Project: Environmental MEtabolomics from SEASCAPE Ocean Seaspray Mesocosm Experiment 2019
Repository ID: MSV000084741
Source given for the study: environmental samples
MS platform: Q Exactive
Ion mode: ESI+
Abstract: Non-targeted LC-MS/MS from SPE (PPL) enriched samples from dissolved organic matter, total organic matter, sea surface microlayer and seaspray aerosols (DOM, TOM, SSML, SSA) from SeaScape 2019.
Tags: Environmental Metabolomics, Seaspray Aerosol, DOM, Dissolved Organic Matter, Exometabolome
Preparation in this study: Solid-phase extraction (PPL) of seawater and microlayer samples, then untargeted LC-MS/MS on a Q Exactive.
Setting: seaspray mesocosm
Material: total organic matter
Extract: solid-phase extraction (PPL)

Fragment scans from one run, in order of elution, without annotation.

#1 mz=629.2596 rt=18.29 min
over 50%: m/z 470.230, 507.254, 542.270
15 to 50%: m/z 455.207, 456.212, 469.223, 496.224, 497.258, 498.261, 508.258, 511.248, 525.266, 541.263, 543.273, 551.247, 552.252, 569.260, 570.263

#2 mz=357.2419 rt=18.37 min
over 50%: m/z 75.044
15 to 50%: m/z 195.116, 209.132, 225.128, 237.127, 251.143, 275.180, 307.205, 325.216
4 to 15%: m/z 89.060, 121.101, 135.081, 193.101, 213.127, 219.117, 227.143, 241.158, 293.190

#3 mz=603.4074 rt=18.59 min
over 50%: m/z 561.379
15 to 50%: m/z 104.107, 184.074, 349.168, 562.384, 572.436

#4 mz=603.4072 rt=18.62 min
over 50%: m/z 561.380, 572.439
15 to 50%: m/z 104.107, 133.102, 184.074, 562.384

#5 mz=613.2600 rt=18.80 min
over 50%: m/z 539.262, 540.266, 569.306
15 to 50%: m/z 423.226, 466.232, 467.227, 468.226, 495.279, 496.270, 538.270, 541.303, 553.270, 567.290, 568.305, 570.303
4 to 15%: m/z 468.273, 509.273, 569.207

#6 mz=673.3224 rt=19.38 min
over 50%: m/z 569.293, 600.314, 629.355
15 to 50%: m/z 75.044, 469.260, 513.249, 514.253, 555.301, 556.305, 570.297, 582.284, 583.289, 597.306, 601.297, 609.289, 613.321, 627.319, 630.359

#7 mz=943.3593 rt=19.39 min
over 50%: m/z 811.367, 812.371, 852.372
15 to 50%: m/z 738.320, 810.357, 812.218, 813.372, 851.368, 852.209, 853.377, 870.384, 871.396, 883.397, 884.241, 884.407, 885.403
4 to 15%: m/z 791.324, 824.370

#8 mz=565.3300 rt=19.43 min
over 50%: m/z 335.219, 565.336
15 to 50%: m/z 475.303
4 to 15%: m/z 303.193, 336.223, 443.277, 476.307, 507.329, 533.308
up to 4%: m/z 102.057, 217.120, 253.105, 304.195, 357.203, 447.235, 479.224, 508.331, 534.311

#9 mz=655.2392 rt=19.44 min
over 50%: m/z 568.251
15 to 50%: m/z 466.235, 495.203, 509.197, 510.200, 519.218, 520.209, 524.241, 551.246, 569.254
4 to 15%: m/z 451.213, 452.218, 465.229, 492.216, 496.208, 525.245, 552.251, 568.161

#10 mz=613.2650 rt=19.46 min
over 50%: m/z 537.268, 569.297
15 to 50%: m/z 506.247, 538.272, 570.300
4 to 15%: m/z 418.214, 477.231, 478.236, 486.241, 507.250, 509.257, 510.276, 526.240, 537.149, 537.186, 541.299, 569.208, 585.295

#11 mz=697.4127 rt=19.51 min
over 50%: m/z 155.031, 155.068, 183.099, 184.073, 199.059, 199.095, 216.060, 227.089, 243.085, 243.120, 271.115, 271.153, 315.180, 359.167, 447.221
15 to 50%: m/z 260.086, 419.195, 463.223

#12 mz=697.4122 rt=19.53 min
over 50%: m/z 184.073, 624.315
15 to 50%: m/z 625.322, 638.334

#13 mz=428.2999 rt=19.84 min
over 50%: m/z 117.054

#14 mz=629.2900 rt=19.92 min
over 50%: m/z 556.278, 585.320
15 to 50%: m/z 425.225, 468.223, 469.225, 512.283, 525.288, 542.259, 555.272, 557.321, 569.272, 583.304
4 to 15%: m/z 424.230, 467.222, 480.254, 497.261, 511.279, 551.275

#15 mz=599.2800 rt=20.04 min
over 50%: m/z 555.306
15 to 50%: m/z 505.265, 511.312, 537.293
4 to 15%: m/z 423.246, 453.220, 479.272, 509.303, 553.298, 554.303, 555.220
up to 4%: m/z 468.244, 477.276, 478.280, 504.262, 510.292, 526.263, 581.286

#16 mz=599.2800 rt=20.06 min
over 50%: m/z 555.287
15 to 50%: m/z 505.250, 511.297, 537.276
4 to 15%: m/z 453.221, 468.242, 479.271, 509.286, 510.292, 553.278, 554.284, 555.179, 555.217
up to 4%: m/z 467.247, 477.271, 504.259, 526.260, 581.268

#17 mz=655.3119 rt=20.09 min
over 50%: m/z 495.239, 551.282, 582.303, 611.346
15 to 50%: m/z 479.244, 481.222, 496.243, 507.276, 523.276, 538.301, 552.285, 566.307, 568.287, 581.297, 583.306, 595.296, 609.322, 612.348

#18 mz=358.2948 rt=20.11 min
over 50%: m/z 90.055

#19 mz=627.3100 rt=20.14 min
over 50%: m/z 554.279, 583.337
15 to 50%: m/z 466.231, 467.235, 510.289, 553.274, 581.322
4 to 15%: m/z 422.248, 423.245, 465.235, 481.260, 509.284, 523.312, 552.272, 554.209, 567.287, 582.329, 583.245

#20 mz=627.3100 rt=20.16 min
over 50%: m/z 554.297, 583.339
15 to 50%: m/z 423.245, 466.233, 467.235, 510.290, 553.291, 567.289, 581.323
4 to 15%: m/z 422.251, 465.240, 481.252, 495.279, 509.301, 539.272, 552.288, 554.210, 583.244

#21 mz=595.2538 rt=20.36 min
over 50%: m/z 551.285
15 to 50%: m/z 501.243, 502.248, 503.223, 507.291, 533.272, 552.287, 577.267
4 to 15%: m/z 475.250, 477.242, 478.236, 504.228, 508.294, 534.275, 551.160, 551.200, 559.255, 578.268

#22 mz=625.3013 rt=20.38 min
over 50%: m/z 565.300
15 to 50%: m/z 521.254, 566.302, 581.297
4 to 15%: m/z 435.217, 465.227, 477.228, 478.235, 479.245, 480.248, 491.245, 522.273, 565.171, 565.212, 567.288, 582.301, 607.315
up to 4%: m/z 566.214

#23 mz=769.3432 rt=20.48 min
over 50%: m/z 184.073, 637.328, 696.344
15 to 50%: m/z 104.107, 546.521, 565.295, 609.294, 623.313, 624.311, 636.317, 638.333, 677.318, 682.329, 683.337, 695.338, 697.351, 709.357, 710.356

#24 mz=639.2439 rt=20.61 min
over 50%: m/z 552.254
15 to 50%: m/z 479.219, 493.200, 503.221, 535.234
4 to 15%: m/z 435.217, 449.235, 450.240, 451.212, 476.232, 504.217, 507.241, 508.245, 524.259, 552.169, 566.288, 567.281, 580.291

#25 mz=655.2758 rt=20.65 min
over 50%: m/z 481.237, 519.255, 551.284, 568.288
15 to 50%: m/z 437.234, 438.251, 467.218, 482.244, 523.286, 524.280, 525.266, 539.247, 553.261, 567.278, 577.264, 595.279
4 to 15%: m/z 353.156, 423.228

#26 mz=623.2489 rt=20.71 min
over 50%: m/z 536.258
15 to 50%: m/z 477.229, 491.220
4 to 15%: m/z 492.253, 501.228, 502.249, 519.254, 536.139, 536.176, 551.283, 563.257
up to 4%: m/z 312.211, 433.248, 478.248, 503.225, 521.233, 562.270, 579.263

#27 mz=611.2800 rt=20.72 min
over 50%: m/z 533.245, 552.264, 561.240
15 to 50%: m/z 477.231, 478.238, 487.242, 501.221, 505.253, 517.250, 523.270, 532.241, 551.272, 579.253, 593.285
4 to 15%: m/z 515.252, 519.229, 543.243, 565.287

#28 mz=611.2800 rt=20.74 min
over 50%: m/z 533.245, 552.280, 561.258
15 to 50%: m/z 478.238, 487.241, 505.254, 517.249, 523.266, 532.241, 551.275, 579.270, 593.287
4 to 15%: m/z 477.219, 501.220, 515.253, 519.230, 550.255, 565.273

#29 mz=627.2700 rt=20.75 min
over 50%: m/z 523.260, 540.263, 567.269
15 to 50%: m/z 453.218, 466.232, 467.236, 468.242, 495.268, 505.252, 511.226, 525.240, 538.258, 539.258
4 to 15%: m/z 452.219, 494.229, 494.281, 522.271, 549.257

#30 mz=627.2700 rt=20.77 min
over 50%: m/z 495.266, 523.276, 540.280, 567.269
15 to 50%: m/z 452.218, 453.218, 466.233, 467.235, 468.243, 494.283, 505.251, 522.258, 525.257, 539.274, 549.258
4 to 15%: m/z 494.232, 511.225, 538.271

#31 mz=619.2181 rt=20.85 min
over 50%: m/z 472.226
15 to 50%: m/z 471.218, 473.233, 487.212, 488.219, 497.197, 498.204, 532.226
4 to 15%: m/z 443.223, 444.230, 457.202, 472.142, 472.170, 489.224, 499.210, 515.222, 533.214, 559.218

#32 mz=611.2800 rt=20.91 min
over 50%: m/z 533.262, 561.260
15 to 50%: m/z 487.241, 505.253, 517.266, 551.261, 552.282, 593.288
4 to 15%: m/z 477.233, 478.241, 501.233, 515.241, 523.264, 531.257, 532.258, 533.181, 550.271, 579.273

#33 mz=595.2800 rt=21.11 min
over 50%: m/z 535.260
15 to 50%: m/z 534.258
4 to 15%: m/z 461.228, 462.232, 463.238, 507.230, 533.254, 535.159, 535.192, 567.289
up to 4%: m/z 449.229, 460.230, 489.266, 493.267, 494.255, 506.227, 536.276, 566.260

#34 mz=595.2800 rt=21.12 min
over 50%: m/z 535.261
15 to 50%: m/z 534.258
4 to 15%: m/z 461.228, 462.234, 463.239, 507.240, 533.254, 535.160, 535.193, 566.261
up to 4%: m/z 449.229, 460.230, 475.249, 489.258, 493.265, 494.259, 536.265, 567.305

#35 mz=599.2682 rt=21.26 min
over 50%: m/z 465.228
15 to 50%: m/z 552.293, 555.297
4 to 15%: m/z 89.060, 421.239, 465.146, 465.176, 479.202, 508.285, 537.253, 566.254
up to 4%: m/z 81.070, 133.087, 476.269, 493.274, 507.295, 552.210, 555.213

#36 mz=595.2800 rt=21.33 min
over 50%: m/z 535.261
15 to 50%: m/z 534.257
4 to 15%: m/z 461.228, 462.234, 463.241, 495.156, 533.256, 535.160, 535.194
up to 4%: m/z 449.229, 494.257, 507.226, 566.259, 567.305

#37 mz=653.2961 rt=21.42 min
over 50%: m/z 549.266, 594.304
15 to 50%: m/z 493.223, 507.238, 508.244, 550.270, 577.300, 580.287, 595.307
4 to 15%: m/z 465.228, 480.250, 494.225, 533.257, 562.274, 578.286, 579.281, 581.289, 594.209

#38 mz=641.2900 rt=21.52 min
over 50%: m/z 467.236, 505.251, 509.283, 537.278, 554.298, 581.286
15 to 50%: m/z 422.243, 423.247, 453.219, 466.233, 510.290, 539.273, 553.292, 563.275
4 to 15%: m/z 465.238, 508.293, 535.283, 536.289

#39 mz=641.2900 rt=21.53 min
over 50%: m/z 467.235, 509.283, 537.293, 554.298
15 to 50%: m/z 422.241, 423.246, 424.253, 453.220, 466.231, 504.251, 505.266, 508.293, 510.306, 536.288, 539.273, 553.293, 563.277, 581.288

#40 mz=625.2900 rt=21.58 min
over 50%: m/z 547.280
15 to 50%: m/z 537.278, 575.277
4 to 15%: m/z 461.235, 501.234, 504.261, 505.252, 515.251, 545.271, 546.276, 547.195, 565.290, 566.299, 579.310, 593.289, 607.307

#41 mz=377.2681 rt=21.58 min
over 50%: m/z 376.086, 377.090
up to 4%: m/z 376.171

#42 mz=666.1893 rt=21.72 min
over 50%: m/z 546.165, 606.193
15 to 50%: m/z 520.148, 533.140, 534.148, 547.167, 578.195, 606.095
4 to 15%: m/z 505.146, 506.153, 517.124, 518.159, 519.165, 532.150, 546.082, 549.154, 564.177, 574.163

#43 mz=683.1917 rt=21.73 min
over 50%: m/z 536.143, 564.175, 596.205
15 to 50%: m/z 482.151, 508.132, 509.136, 537.146, 565.179, 597.209
4 to 15%: m/z 453.116, 481.145, 535.163, 549.133, 563.151, 564.089, 578.157, 596.110, 624.203

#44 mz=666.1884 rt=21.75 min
over 50%: m/z 546.147, 606.188
15 to 50%: m/z 506.164, 520.144, 533.139, 534.152, 547.164
4 to 15%: m/z 95.086, 164.819, 339.262, 382.901, 517.119, 518.165, 519.178, 531.136, 537.145, 578.195, 606.093

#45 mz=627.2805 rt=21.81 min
over 50%: m/z 551.282, 583.312
15 to 50%: m/z 505.223, 552.269, 584.315
4 to 15%: m/z 75.044, 469.261, 493.199, 500.242, 506.229, 508.249, 520.250, 551.160, 551.199, 580.234, 583.219, 595.281, 599.308

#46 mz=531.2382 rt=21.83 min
over 50%: m/z 458.247, 459.252
15 to 50%: m/z 444.230, 487.250, 503.246
4 to 15%: m/z 430.215, 443.223, 445.238, 458.168, 458.195, 460.258, 472.225, 485.234, 486.238, 489.228, 504.247, 513.230, 516.229

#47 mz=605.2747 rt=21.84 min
over 50%: m/z 545.271
15 to 50%: m/z 487.249, 546.261
4 to 15%: m/z 473.234, 474.243, 485.233, 488.253, 503.245, 517.268, 518.246, 532.246, 545.150, 545.187, 573.252, 577.302
up to 4%: m/z 472.237, 486.240, 546.194

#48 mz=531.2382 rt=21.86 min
over 50%: m/z 531.238
15 to 50%: m/z 458.247
4 to 15%: m/z 459.263, 473.234
up to 4%: m/z 443.224, 444.232, 445.208, 445.255, 457.245, 472.221, 485.233, 487.253, 489.227, 503.251, 504.249, 513.240, 516.228, 517.223

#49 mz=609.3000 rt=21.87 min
over 50%: m/z 549.293
15 to 50%: m/z 548.273
4 to 15%: m/z 461.228, 462.234, 463.239, 547.288, 549.171, 549.210, 577.290
up to 4%: m/z 448.220, 449.222, 460.222, 475.237, 489.258, 507.242, 550.296, 581.323

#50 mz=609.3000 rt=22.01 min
over 50%: m/z 549.293
4 to 15%: m/z 461.226, 462.233, 463.238, 547.288, 548.291, 549.170, 549.209
up to 4%: m/z 448.227, 449.233, 460.235, 475.252, 489.267, 495.154, 521.261, 577.291, 581.324

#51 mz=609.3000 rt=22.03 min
over 50%: m/z 549.295
15 to 50%: m/z 495.156, 548.292
4 to 15%: m/z 461.227, 462.247, 463.240, 493.118, 494.160, 496.166, 507.135, 522.160, 549.170, 549.211, 577.292
up to 4%: m/z 495.099, 547.279, 550.297, 581.328

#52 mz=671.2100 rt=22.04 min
over 50%: m/z 497.169, 524.153
15 to 50%: m/z 522.147, 523.150, 611.210
4 to 15%: m/z 495.114, 496.157, 498.171, 524.075, 525.165, 583.215, 596.183, 611.110
up to 4%: m/z 135.905, 509.130, 523.072, 556.179, 612.213

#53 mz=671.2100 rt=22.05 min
over 50%: m/z 497.154, 524.137
15 to 50%: m/z 496.156, 522.132, 523.132, 611.207
4 to 15%: m/z 495.112, 497.095, 498.167, 509.132, 523.069, 524.073, 525.161, 583.211, 596.177
up to 4%: m/z 551.181, 556.179, 612.210

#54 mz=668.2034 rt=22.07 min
over 50%: m/z 522.131
15 to 50%: m/z 495.156, 609.209
4 to 15%: m/z 236.149, 494.158, 496.166, 521.152, 522.067, 523.144, 554.176, 594.173
up to 4%: m/z 446.357, 492.116, 493.114, 520.147, 536.164, 581.212, 610.207

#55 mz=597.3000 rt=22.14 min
over 50%: m/z 537.293, 565.292
15 to 50%: m/z 478.226, 505.265, 566.299, 569.322
4 to 15%: m/z 422.251, 423.245, 450.247, 451.239, 452.257, 477.237, 536.277, 537.212, 553.313, 564.288, 565.204, 568.300

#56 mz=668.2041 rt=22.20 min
over 50%: m/z 494.153, 520.132, 521.136, 522.132
15 to 50%: m/z 495.156, 608.205
4 to 15%: m/z 492.099, 494.064, 494.094, 506.114, 520.035, 520.068, 522.066, 523.136, 534.148, 580.192, 592.173, 609.208

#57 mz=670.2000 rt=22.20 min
over 50%: m/z 496.151, 523.151
15 to 50%: m/z 522.147, 610.209
4 to 15%: m/z 494.110, 495.168, 496.060, 496.091, 497.167, 508.127, 523.072, 524.148, 582.208, 595.182, 610.111
up to 4%: m/z 149.187, 536.159, 555.176

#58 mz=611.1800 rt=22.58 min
over 50%: m/z 495.158, 496.155
15 to 50%: m/z 467.129, 494.158, 497.158, 582.209
4 to 15%: m/z 91.057, 239.095, 299.062, 466.122, 468.130, 469.129, 481.146, 498.167, 550.180, 581.161, 583.221, 584.204

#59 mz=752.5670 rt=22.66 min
over 50%: m/z 184.073
4 to 15%: m/z 86.096, 95.086, 125.000, 257.228, 274.254, 280.264
up to 4%: m/z 81.070, 89.118, 89.875, 104.107, 109.101, 119.086, 130.826, 233.227, 292.266, 298.335, 572.516

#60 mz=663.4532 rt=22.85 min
over 50%: m/z 439.203, 495.265
15 to 50%: m/z 383.140
4 to 15%: m/z 327.077, 551.328

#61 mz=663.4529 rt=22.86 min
over 50%: m/z 439.202, 495.265
15 to 50%: m/z 383.140, 496.268
4 to 15%: m/z 327.077, 439.150, 440.206, 495.174, 495.205, 551.328
up to 4%: m/z 363.175, 384.148

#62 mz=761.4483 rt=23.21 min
over 50%: m/z 325.235, 535.451
15 to 50%: m/z 184.073, 236.150, 249.005, 285.242
4 to 15%: m/z 85.905, 149.022, 165.906, 178.173, 195.005, 196.939, 230.995, 245.808, 307.226, 327.922, 352.931, 712.210

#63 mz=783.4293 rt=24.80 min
over 50%: m/z 555.221
15 to 50%: m/z 270.986, 273.180, 329.028, 556.224
4 to 15%: m/z 184.073, 274.184, 288.997, 330.031, 453.282, 557.222, 783.430
up to 4%: m/z 195.003, 198.966, 230.994, 271.989, 272.982, 331.024

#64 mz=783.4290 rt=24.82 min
over 50%: m/z 555.221
15 to 50%: m/z 270.986, 273.180, 329.028, 556.224
4 to 15%: m/z 274.183, 288.997, 330.031, 453.282, 557.223, 783.430
up to 4%: m/z 195.003, 198.966, 230.994, 271.989, 323.041, 331.025

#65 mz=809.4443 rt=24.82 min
over 50%: m/z 270.986, 329.028, 555.238, 581.256
15 to 50%: m/z 273.180, 299.196
4 to 15%: m/z 198.964, 288.996, 453.283, 479.299, 555.113, 555.152, 556.227, 581.122, 581.164, 582.260
up to 4%: m/z 230.994, 286.982

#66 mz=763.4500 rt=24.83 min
over 50%: m/z 195.003
15 to 50%: m/z 198.975
4 to 15%: m/z 176.992, 285.244, 299.196, 325.236, 326.239, 535.444, 537.453
up to 4%: m/z 115.037, 149.020, 299.971, 311.257, 435.808, 536.443, 596.796, 614.365, 753.672

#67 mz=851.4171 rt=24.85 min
over 50%: m/z 286.990
15 to 50%: m/z 195.003
4 to 15%: m/z 119.016, 184.073, 268.979, 283.020, 305.001, 435.193, 554.031, 555.222
up to 4%: m/z 103.853, 241.069, 313.280, 321.001, 326.376, 422.793, 761.617, 807.957

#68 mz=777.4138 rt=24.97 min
over 50%: m/z 282.980, 285.242, 300.990
15 to 50%: m/z 201.007, 264.969, 303.184, 305.996, 549.205
4 to 15%: m/z 161.012, 162.991, 240.969, 258.979, 285.174, 324.005, 341.021, 341.199, 359.031, 567.217

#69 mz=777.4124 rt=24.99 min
over 50%: m/z 282.979, 285.243, 300.990
15 to 50%: m/z 201.007, 264.968, 303.184, 305.994, 549.207, 567.233
4 to 15%: m/z 161.012, 219.017, 240.968, 246.958, 258.979, 324.009, 341.026, 341.202, 359.035
